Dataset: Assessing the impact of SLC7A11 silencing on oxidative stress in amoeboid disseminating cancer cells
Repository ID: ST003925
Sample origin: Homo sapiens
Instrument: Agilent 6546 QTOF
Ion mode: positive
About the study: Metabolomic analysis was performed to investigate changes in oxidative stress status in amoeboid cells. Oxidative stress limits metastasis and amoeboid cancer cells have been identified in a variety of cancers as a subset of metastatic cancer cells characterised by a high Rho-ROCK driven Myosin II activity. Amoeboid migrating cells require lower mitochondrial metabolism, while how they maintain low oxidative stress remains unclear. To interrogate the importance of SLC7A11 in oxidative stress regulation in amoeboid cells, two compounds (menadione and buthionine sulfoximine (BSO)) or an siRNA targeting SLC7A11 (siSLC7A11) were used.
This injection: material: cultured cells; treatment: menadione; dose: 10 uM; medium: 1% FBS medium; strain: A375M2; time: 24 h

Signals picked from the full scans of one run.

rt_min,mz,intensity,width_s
13.94,1410.163,6.1e3,6
13.96,397.148,7.1e3,4
13.97,341.152,8.3e3,22
13.99,420.205,1.2e4,6
14.01,311.099,1.3e4,5
14.01,186.219,1.2e4,6
14.06,453.182,9.6e3,6
14.07,263.121,8.2e3,8
14.09,402.183,5.3e3,5
14.16,236.897,1.5e4,197
14.17,487.174,7.2e3,7
14.17,451.188,6.2e3,5
14.21,447.287,1.0e4,16
14.21,289.137,8.6e3,10
14.21,279.153,5.3e3,15
14.29,514.295,1.2e4,6
14.29,402.124,7.0e3,5
14.29,825.224,5.9e3,4
14.31,475.356,8.4e3,6
14.31,267.116,5.6e3,6
14.32,453.182,7.9e3,9
14.34,360.270,1.3e4,5
14.34,589.446,1.0e4,11
14.34,176.969,1.0e4,185
14.37,300.080,5.6e3,7
14.37,348.182,5.4e3,5
14.39,518.315,2.0e4,52
14.39,467.390,1.3e4,5
14.42,611.428,1.5e4,16
14.42,497.337,7.6e3,44
14.44,393.111,9.0e3,6
14.44,366.138,7.5e3,6
14.46,1273.449,3.1e4,5
14.46,449.093,1.6e4,6
14.46,643.264,1.4e4,7
14.46,840.146,1.2e4,6
14.46,645.211,1.1e4,5
14.46,716.205,1.0e4,6
14.46,315.602,9.5e3,5
14.46,694.211,9.1e3,6
